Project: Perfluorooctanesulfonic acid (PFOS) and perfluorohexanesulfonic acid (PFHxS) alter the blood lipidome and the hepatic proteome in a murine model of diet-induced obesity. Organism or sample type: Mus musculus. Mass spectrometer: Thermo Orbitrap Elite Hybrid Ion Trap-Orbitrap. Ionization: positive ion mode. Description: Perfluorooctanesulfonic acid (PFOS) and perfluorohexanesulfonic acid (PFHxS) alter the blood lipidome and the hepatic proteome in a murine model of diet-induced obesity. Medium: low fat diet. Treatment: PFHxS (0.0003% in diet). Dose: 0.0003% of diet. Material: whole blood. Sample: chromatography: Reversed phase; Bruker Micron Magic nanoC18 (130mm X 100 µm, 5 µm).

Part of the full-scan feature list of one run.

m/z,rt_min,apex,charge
453.343,22.56,9.4e2,-
657.367,22.60,5.7e3,1
525.288,22.60,1.3e3,-
459.280,22.60,8.4e2,-
547.332,22.60,7.2e2,-
635.385,22.65,1.0e4,1
503.306,22.65,1.0e3,-
446.242,22.68,1.0e3,2
869.495,22.68,9.8e2,-
435.251,22.70,2.0e3,2
443.765,22.70,1.3e3,-
1059.790,22.70,8.8e2,-
424.897,22.70,7.1e2,-
886.522,22.75,8.4e2,1
457.233,22.75,8.2e2,-
754.805,22.75,6.8e2,-
544.118,22.75,6.6e2,-
454.756,22.82,7.4e2,-
379.711,22.86,8.6e2,-
651.866,22.89,1.9e3,-
1002.777,22.89,7.2e2,-
479.246,22.95,1.9e3,-
371.198,22.95,1.9e3,2
382.189,22.95,1.5e3,2
741.388,23.00,1.2e4,1
587.327,23.00,5.5e3,1
543.301,23.00,4.7e3,1
609.309,23.00,4.1e3,1
360.207,23.00,3.4e3,2
565.283,23.00,3.4e3,-
647.158,23.00,2.9e3,1
499.275,23.00,2.3e3,-
379.180,23.00,1.8e3,2
391.284,23.00,1.3e3,-
666.390,23.00,8.8e2,-
455.249,23.00,7.8e2,-
477.230,23.00,7.3e2,-
670.174,23.00,7.1e2,-
368.720,23.03,3.0e3,2
560.328,23.03,1.2e3,1
625.177,23.03,1.2e3,-
435.220,23.03,6.8e2,-
693.410,23.05,2.0e3,-
476.769,23.05,1.4e3,2
479.748,23.05,9.7e2,-
458.267,23.05,6.9e2,-
469.081,23.05,6.5e2,-
457.265,23.07,4.5e3,2
465.778,23.07,2.8e3,2
468.255,23.07,2.0e3,2
676.383,23.07,1.2e3,-
476.238,23.07,1.2e3,-
569.314,23.07,1.1e3,-
930.548,23.07,8.4e2,-
459.280,23.07,7.3e2,-
591.359,23.07,7.1e2,-
696.438,23.12,1.1e4,1
679.411,23.12,5.8e3,1
701.393,23.12,3.4e3,1
547.332,23.12,1.2e3,-
503.306,23.12,1.0e3,-
525.288,23.12,1.0e3,-
474.291,23.12,9.6e2,-
600.869,23.12,9.4e2,-
1053.774,23.12,7.5e2,-
481.262,23.12,6.5e2,-
566.428,23.25,1.7e3,-
473.215,23.29,8.6e2,-
431.092,23.31,1.2e3,-
394.301,23.31,9.3e2,-
737.417,23.31,7.9e2,-
415.224,23.31,7.0e2,-
825.488,23.33,8.2e2,-
432.090,23.36,7.5e2,-
495.197,23.36,7.3e2,-
536.283,23.36,6.8e2,-
1002.777,23.36,6.4e2,-
399.246,23.38,1.2e3,2
698.365,23.38,8.6e2,-
459.172,23.42,7.3e2,-
479.278,23.45,9.7e3,2
763.432,23.45,8.2e3,1
382.220,23.45,5.8e3,2
785.414,23.45,5.4e3,1
587.327,23.45,5.2e3,1
390.733,23.45,5.1e3,2
631.354,23.45,4.9e3,1
490.268,23.45,4.1e3,-
393.211,23.45,4.0e3,2
653.335,23.45,3.4e3,-
543.301,23.45,3.1e3,1
501.259,23.45,2.7e3,2
401.193,23.45,2.6e3,2
498.251,23.45,2.2e3,2
604.354,23.45,2.1e3,1
401.724,23.45,1.9e3,2
449.121,23.45,8.9e2,-
676.383,23.45,8.5e2,-
566.286,23.45,7.5e2,-
759.399,23.45,6.3e2,-
